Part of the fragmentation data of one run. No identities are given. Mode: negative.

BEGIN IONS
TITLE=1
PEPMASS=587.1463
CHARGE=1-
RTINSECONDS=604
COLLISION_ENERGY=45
193.047 100
165.052 66
178.024 45
134.033 41
149.057 23
341.096 17
150.026 15
195.061 14
282.085 14
194.052 11
180.040 9
121.027 8
179.027 8
166.056 8
149.021 7
250.060 7
283.086 6
284.096 5
342.098 4
135.036 4
254.090 3
297.101 3
164.043 3
151.034 3
233.056 3
251.050 3
136.043 3
150.059 3
383.110 2
148.996 2
187.146 2
234.063 2
107.014 2
235.070 2
END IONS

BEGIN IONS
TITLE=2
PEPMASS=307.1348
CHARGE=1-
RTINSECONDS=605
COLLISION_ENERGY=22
145.084 100
111.006 25
101.021 24
146.085 20
119.030 14
145.058 12
143.035 10
307.135 10
129.080 8
115.073 8
121.044 7
149.042 6
162.822 6
153.056 6
132.991 6
249.006 5
132.068 5
115.037 5
157.037 5
149.093 5
104.981 5
134.044 4
187.089 4
111.042 4
233.040 4
132.042 4
174.055 3
220.105 3
289.930 3
212.937 3
121.907 3
138.052 3
212.056 3
228.028 2
226.983 2
202.090 2
END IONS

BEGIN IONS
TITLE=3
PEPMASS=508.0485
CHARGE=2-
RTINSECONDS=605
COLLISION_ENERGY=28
840.142 100
841.141 54
842.144 18
420.068 9
811.142 9
842.099 9
421.068 8
275.056 8
165.052 7
118.027 7
374.104 7
407.061 7
420.580 7
812.151 6
361.361 6
484.059 6
843.123 6
441.570 5
398.070 5
841.001 5
813.134 5
299.013 5
106.026 5
406.061 5
839.134 4
378.079 4
101.020 4
386.053 4
795.136 4
113.017 4
129.975 4
796.126 4
398.563 4
784.149 4
421.002 4
681.623 4
END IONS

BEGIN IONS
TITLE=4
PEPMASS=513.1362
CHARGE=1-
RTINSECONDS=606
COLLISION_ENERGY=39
165.052 100
150.028 61
135.981 55
149.057 47
136.988 44
166.055 21
151.039 21
146.020 21
180.036 19
117.968 18
195.060 17
197.024 15
420.065 15
121.031 14
329.086 13
150.062 13
307.126 13
120.974 12
190.012 12
217.008 11
153.017 11
112.038 10
149.040 10
159.059 9
133.029 9
196.061 9
250.299 9
285.074 9
164.042 8
181.047 8
162.066 8
151.022 8
227.026 8
134.021 7
179.029 7
160.829 7
END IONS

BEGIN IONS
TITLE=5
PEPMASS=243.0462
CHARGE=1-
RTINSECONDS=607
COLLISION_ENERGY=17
124.014 100
243.046 39
169.009 26
125.021 24
168.004 13
132.059 12
169.027 10
215.027 9
123.001 6
128.992 6
201.060 6
122.971 5
143.047 5
129.016 4
114.992 4
131.074 4
201.106 4
154.993 4
184.105 4
108.044 4
160.994 4
187.828 4
145.027 3
133.066 3
228.123 3
184.077 3
139.015 3
106.965 3
182.122 3
153.006 3
165.092 3
170.004 3
139.990 3
107.007 3
131.041 3
210.975 3
END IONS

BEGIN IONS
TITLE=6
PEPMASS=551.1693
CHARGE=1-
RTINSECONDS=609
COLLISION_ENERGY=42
134.033 100
165.051 72
193.046 63
178.023 54
150.027 43
149.055 39
149.022 17
194.048 13
250.061 12
282.080 11
150.060 11
430.077 10
341.092 10
195.054 9
179.029 9
135.036 9
148.007 7
253.072 7
151.034 7
121.025 7
190.996 7
195.078 6
175.036 6
101.020 5
283.085 5
222.064 5
129.017 5
122.035 4
302.757 4
169.011 4
164.020 4
298.107 4
162.019 4
226.081 4
136.046 3
492.939 3
END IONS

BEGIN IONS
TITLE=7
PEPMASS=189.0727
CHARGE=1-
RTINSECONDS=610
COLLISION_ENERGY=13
109.064 100
189.073 89
125.057 34
101.021 23
147.030 22
103.036 21
146.018 20
102.986 16
110.066 12
113.021 12
133.998 10
148.045 10
149.042 10
134.988 10
116.043 8
145.027 8
173.041 7
102.027 6
146.052 6
111.038 6
129.959 5
129.052 5
153.056 4
146.073 4
136.933 4
159.892 3
END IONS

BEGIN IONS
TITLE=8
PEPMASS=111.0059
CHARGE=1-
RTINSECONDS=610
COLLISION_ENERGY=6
110.994 100
END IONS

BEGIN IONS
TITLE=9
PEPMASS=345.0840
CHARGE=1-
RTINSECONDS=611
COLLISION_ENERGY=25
345.079 100
119.013 88
253.034 62
243.026 52
109.062 37
245.089 36
248.967 36
118.023 35
113.010 33
254.037 31
169.010 31
121.027 30
315.893 28
167.970 28
111.005 27
299.076 27
146.015 27
166.050 26
238.048 25
229.003 24
164.038 24
184.061 23
182.080 23
222.011 23
125.019 22
279.072 22
227.046 20
195.088 20
135.039 20
280.098 20
113.023 19
203.990 19
206.024 19
275.049 19
127.074 19
209.034 19
END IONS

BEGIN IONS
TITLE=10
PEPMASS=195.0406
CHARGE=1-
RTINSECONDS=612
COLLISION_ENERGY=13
160.838 100
162.837 55
175.040 4
134.972 4
137.054 4
158.840 3
109.030 3
142.053 3
161.931 3
118.024 3
116.923 2
END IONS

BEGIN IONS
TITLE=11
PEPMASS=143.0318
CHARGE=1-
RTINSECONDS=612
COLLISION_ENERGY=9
100.036 100
116.047 85
113.023 47
117.032 35
101.076 22
END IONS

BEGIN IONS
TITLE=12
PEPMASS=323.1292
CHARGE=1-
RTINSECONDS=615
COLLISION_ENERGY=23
119.033 100
143.068 67
119.047 61
238.047 55
102.021 51
101.021 37
113.021 36
163.027 29
197.024 28
113.007 26
114.021 25
119.010 24
125.017 21
227.020 21
323.127 21
111.005 19
183.010 18
154.988 15
254.020 13
128.033 13
210.040 12
102.999 11
174.994 11
157.010 11
134.032 9
239.057 9
145.053 9
109.878 9
113.055 8
235.062 8
134.980 8
185.118 7
129.083 7
153.016 6
129.018 6
196.987 6
END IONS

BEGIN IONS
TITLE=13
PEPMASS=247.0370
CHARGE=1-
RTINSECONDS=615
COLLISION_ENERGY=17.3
131.069 100
112.041 85
115.036 84
111.042 67
120.972 59
221.016 50
176.032 46
105.031 45
204.836 40
119.019 36
163.064 34
133.031 22
113.106 18
123.074 17
204.035 14
167.003 13
END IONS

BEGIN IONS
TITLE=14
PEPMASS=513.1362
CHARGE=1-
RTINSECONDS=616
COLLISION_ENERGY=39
135.978 100
150.026 59
136.988 55
149.057 51
165.053 50
117.971 35
101.023 26
166.057 24
149.021 24
237.029 23
164.047 20
279.043 20
106.029 20
146.025 18
163.071 18
180.037 16
120.987 16
151.037 16
209.044 16
153.018 15
328.082 15
122.018 15
236.026 15
277.943 15
498.972 14
108.986 14
195.063 13
297.095 13
288.977 12
119.029 12
199.132 12
125.021 12
299.088 12
179.061 12
150.993 11
305.076 11
END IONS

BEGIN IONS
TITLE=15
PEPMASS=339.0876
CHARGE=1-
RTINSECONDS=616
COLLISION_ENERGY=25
111.005 100
107.047 43
229.032 37
135.042 33
101.021 16
175.056 15
151.058 14
230.025 13
112.984 12
174.069 12
254.037 11
112.012 10
182.070 9
136.980 9
108.052 8
143.035 7
107.028 7
198.031 6
121.028 6
183.011 6
145.092 6
114.019 6
318.971 5
191.034 5
169.012 5
102.024 5
160.056 5
131.067 5
321.058 5
119.975 5
231.038 4
215.987 4
233.111 4
205.026 4
168.980 4
278.147 4
END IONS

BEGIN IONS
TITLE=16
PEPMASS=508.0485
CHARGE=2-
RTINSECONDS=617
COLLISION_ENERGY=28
840.140 100
841.142 51
420.069 40
420.571 15
842.154 13
812.140 11
420.550 11
840.038 8
118.027 8
843.152 7
811.136 7
841.005 6
406.486 6
511.239 5
343.118 5
221.042 5
442.062 5
421.069 5
406.569 5
210.038 5
271.033 4
364.566 4
740.160 4
388.088 4
352.453 4
114.999 4
125.021 4
385.068 4
211.067 4
409.052 4
813.158 4
768.153 4
103.032 4
395.090 4
451.212 4
151.039 4
END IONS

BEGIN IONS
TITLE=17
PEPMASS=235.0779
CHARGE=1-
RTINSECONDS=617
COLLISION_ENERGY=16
143.031 100
161.040 32
130.019 25
216.905 24
113.021 22
235.078 21
117.051 21
218.901 18
138.990 17
129.016 17
221.032 14
180.070 13
216.863 12
218.009 12
111.039 11
116.033 10
144.036 10
124.015 8
149.042 8
198.895 8
117.020 7
139.029 7
133.993 6
163.039 6
176.006 6
125.022 6
100.036 6
215.257 6
102.027 6
147.012 5
100.015 5
115.032 5
181.848 5
174.055 5
164.975 4
194.057 4
END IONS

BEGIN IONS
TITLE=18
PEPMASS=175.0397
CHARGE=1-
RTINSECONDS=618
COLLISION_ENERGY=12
175.039 100
134.973 40
119.013 36
136.929 20
157.916 14
145.027 14
132.991 13
134.994 10
130.965 10
156.924 9
102.982 9
120.015 9
114.984 8
128.996 7
134.029 7
101.002 6
138.925 5
146.028 5
101.023 5
108.014 5
129.036 4
143.009 4
159.050 4
142.888 4
133.026 3
121.012 1
END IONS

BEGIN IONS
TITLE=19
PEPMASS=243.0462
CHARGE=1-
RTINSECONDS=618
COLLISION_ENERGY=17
124.013 100
243.046 48
169.010 41
125.022 40
168.004 30
123.007 18
100.038 12
107.013 11
217.012 11
157.094 11
200.053 11
102.051 10
201.121 10
163.036 9
119.083 9
156.013 9
119.014 9
173.997 8
129.013 8
151.043 8
125.852 8
181.159 8
132.063 7
165.086 7
139.085 7
126.051 6
126.020 6
202.129 6
172.066 6
201.052 6
127.029 5
109.025 5
129.099 4
228.071 4
153.069 4
117.033 4
END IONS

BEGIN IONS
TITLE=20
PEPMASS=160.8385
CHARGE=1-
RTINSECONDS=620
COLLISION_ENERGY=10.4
160.838 100
118.027 28
124.038 25
118.013 13
144.889 12
143.037 11
129.067 9
END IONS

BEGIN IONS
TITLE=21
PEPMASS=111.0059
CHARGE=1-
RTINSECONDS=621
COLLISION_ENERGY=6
111.002 100
111.042 56
110.983 21
END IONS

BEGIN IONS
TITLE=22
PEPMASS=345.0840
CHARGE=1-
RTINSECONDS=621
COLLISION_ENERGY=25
345.080 100
253.033 84
166.048 78
119.014 72
182.079 46
154.049 41
112.034 38
154.993 31
127.058 30
138.049 27
193.084 25
101.015 23
167.031 23
123.043 22
184.025 20
245.083 20
107.032 20
212.059 20
125.018 20
236.990 19
140.061 19
127.034 19
153.002 18
303.109 18
116.052 18
134.023 18
284.100 18
209.074 17
131.021 16
175.981 16
167.045 16
184.045 16
121.025 16
124.035 15
150.060 15
237.011 15
END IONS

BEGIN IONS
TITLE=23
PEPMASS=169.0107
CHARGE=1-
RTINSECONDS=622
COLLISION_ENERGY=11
125.018 100
169.011 35
134.859 25
123.005 20
126.016 19
110.050 14
136.978 13
130.049 12
120.013 12
136.856 11
124.011 7
127.066 7
123.875 7
152.990 6
100.035 6
132.853 6
126.053 5
136.937 5
137.982 4
129.052 3
END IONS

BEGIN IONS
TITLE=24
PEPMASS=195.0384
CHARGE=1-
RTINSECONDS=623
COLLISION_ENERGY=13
160.838 100
162.835 56
129.017 6
161.838 4
158.841 3
119.013 2
163.837 2
END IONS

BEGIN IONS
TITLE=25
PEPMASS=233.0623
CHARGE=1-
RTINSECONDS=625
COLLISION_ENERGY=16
233.063 100
109.026 68
129.017 48
111.006 42
146.022 39
113.018 32
147.004 25
216.881 25
143.034 23
122.028 22
121.028 20
104.027 13
191.033 11
112.005 10
148.036 9
180.859 9
141.046 9
202.040 8
129.047 7
216.900 7
167.024 7
101.041 7
206.044 7
171.063 6
143.020 6
179.863 5
111.039 5
215.216 3
101.020 2
END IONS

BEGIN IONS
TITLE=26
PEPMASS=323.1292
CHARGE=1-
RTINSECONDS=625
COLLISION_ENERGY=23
119.046 100
113.021 41
101.021 33
253.017 32
126.052 24
183.997 18
144.072 17
238.044 17
143.069 14
169.007 14
114.992 13
233.066 13
157.008 12
153.016 12
120.031 12
307.007 12
227.072 11
111.009 11
235.009 9
261.038 9
180.013 8
171.064 8
121.028 8
171.009 8
161.019 8
237.075 8
235.999 7
175.021 7
132.949 6
120.045 6
176.078 6
286.938 6
267.001 5
239.036 5
115.036 5
228.975 5
END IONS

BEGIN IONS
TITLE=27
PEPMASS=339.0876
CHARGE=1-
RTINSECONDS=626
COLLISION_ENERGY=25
111.005 100
229.031 28
107.049 22
112.985 22
143.032 21
135.034 19
101.020 14
135.074 14
254.037 14
110.983 13
175.057 12
112.006 11
136.986 11
151.056 10
205.008 9
169.011 9
184.006 9
155.991 8
113.008 8
219.038 8
160.058 8
136.046 8
183.002 7
138.986 7
255.009 7
117.029 7
299.025 7
170.013 6
115.074 6
216.008 6
243.207 5
119.000 5
114.969 5
278.955 5
182.858 5
119.029 4
END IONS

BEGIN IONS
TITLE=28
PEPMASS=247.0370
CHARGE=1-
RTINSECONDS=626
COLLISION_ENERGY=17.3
192.955 100
137.052 98
178.978 93
228.978 83
119.029 81
168.043 63
112.038 59
145.027 57
144.099 57
111.002 51
122.999 49
125.985 49
147.034 49
105.013 47
173.074 45
193.951 44
117.032 38
211.964 36
169.057 36
218.087 34
175.012 33
176.019 28
230.897 20
202.253 19
229.010 13
206.084 10
END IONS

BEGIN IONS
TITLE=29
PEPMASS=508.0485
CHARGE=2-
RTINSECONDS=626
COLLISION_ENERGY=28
840.136 100
841.141 63
420.570 25
796.150 17
420.065 15
842.149 13
843.147 12
812.146 9
101.022 8
134.019 8
407.586 8
811.137 8
421.070 7
393.070 6
839.130 6
348.794 6
458.087 6
784.157 5
127.048 5
123.044 5
135.041 5
398.076 5
398.038 5
179.052 5
783.154 4
144.868 4
812.074 4
340.149 4
405.530 4
408.024 4
193.044 4
767.133 4
459.093 4
842.034 4
119.033 4
146.019 4
END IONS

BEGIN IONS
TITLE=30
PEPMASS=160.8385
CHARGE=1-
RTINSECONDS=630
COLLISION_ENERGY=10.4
160.839 100
118.028 32
145.011 23
143.885 21
115.036 10
120.932 6
END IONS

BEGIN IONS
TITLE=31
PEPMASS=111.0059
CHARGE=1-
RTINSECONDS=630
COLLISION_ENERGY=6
111.005 100
END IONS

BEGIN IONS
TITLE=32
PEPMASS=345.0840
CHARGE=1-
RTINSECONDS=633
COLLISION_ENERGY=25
119.014 100
345.083 100
118.028 42
125.014 29
137.003 27
151.000 23
211.053 20
238.047 20
245.093 20
115.044 19
253.032 19
254.036 18
166.046 17
123.007 17
121.017 16
267.001 16
110.058 16
101.058 15
178.991 14
126.051 14
213.065 14
178.022 14
111.031 13
252.997 13
124.013 12
149.055 12
225.041 12
107.046 12
167.999 12
180.911 11
111.005 11
151.047 11
216.070 10
258.990 10
107.035 10
184.985 9
END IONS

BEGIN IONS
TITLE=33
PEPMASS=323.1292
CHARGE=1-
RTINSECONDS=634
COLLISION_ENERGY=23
119.034 100
113.021 99
101.021 48
303.980 31
144.065 26
153.014 24
238.044 21
289.042 17
120.030 17
102.023 15
323.130 13
237.041 13
251.066 10
184.015 9
101.036 8
111.039 8
169.007 7
253.009 7
254.020 7
157.006 6
142.070 6
121.028 4
178.991 4
112.932 3
END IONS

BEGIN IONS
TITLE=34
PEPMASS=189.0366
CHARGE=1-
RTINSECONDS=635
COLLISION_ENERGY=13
115.001 100
111.042 28
100.008 20
145.048 19
176.041 16
101.058 14
146.052 9
117.013 3
END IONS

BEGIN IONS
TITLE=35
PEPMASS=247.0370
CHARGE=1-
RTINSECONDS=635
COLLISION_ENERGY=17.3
210.969 100
143.030 98
112.047 87
144.062 83
116.002 78
188.038 74
206.041 70
205.041 65
111.042 57
192.954 55
111.075 51
158.059 51
131.038 51
187.999 26
175.038 17
END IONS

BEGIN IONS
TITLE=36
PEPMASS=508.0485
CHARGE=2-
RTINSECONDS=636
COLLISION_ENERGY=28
840.138 100
841.141 45
842.146 23
420.068 22
420.568 15
841.064 12
421.074 11
796.141 11
812.145 11
419.566 8
839.131 8
355.071 8
811.138 8
555.387 5
431.109 5
335.089 5
429.058 5
405.566 5
274.051 4
425.049 4
408.059 4
349.088 4
839.977 4
840.997 4
393.030 4
345.061 4
457.074 4
548.099 4
218.986 4
406.571 3
371.088 3
209.035 3
797.150 3
169.007 3
843.120 3
842.071 3
END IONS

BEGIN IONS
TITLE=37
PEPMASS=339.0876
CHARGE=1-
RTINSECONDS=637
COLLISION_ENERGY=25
111.006 100
101.020 38
136.984 32
229.033 28
143.028 26
151.060 25
112.985 24
169.012 20
119.047 20
115.036 17
125.012 17
114.016 16
117.032 15
129.016 15
182.069 14
237.036 14
181.051 13
137.020 13
183.006 12
135.039 12
210.987 12
252.087 11
142.057 11
161.014 11
215.001 10
177.022 9
100.070 9
163.033 9
252.922 8
254.015 8
145.048 8
296.027 8
123.036 8
199.030 8
221.041 7
129.000 7
END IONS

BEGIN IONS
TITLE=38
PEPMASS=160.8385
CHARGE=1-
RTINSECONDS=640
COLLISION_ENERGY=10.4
160.839 100
118.026 22
119.056 5
END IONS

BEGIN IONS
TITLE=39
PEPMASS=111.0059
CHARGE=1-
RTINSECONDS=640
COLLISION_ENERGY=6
110.998 100
111.007 78
END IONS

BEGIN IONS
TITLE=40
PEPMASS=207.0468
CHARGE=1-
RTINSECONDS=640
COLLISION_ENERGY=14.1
114.995 100
136.987 76
189.037 47
148.015 27
119.014 23
192.022 22
165.046 21
163.022 20
127.015 18
192.961 17
116.005 17
129.017 16
156.936 15
103.917 11
116.027 10
150.028 10
137.023 8
116.994 8
191.098 5
166.031 5
154.949 5
157.007 3
END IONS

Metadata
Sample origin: Homo sapiens
Acquired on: Agilent 6550 QTOF
Material: follicular fluid
Method: HILIC negative mode
Clinical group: unexplained infertility
Sample: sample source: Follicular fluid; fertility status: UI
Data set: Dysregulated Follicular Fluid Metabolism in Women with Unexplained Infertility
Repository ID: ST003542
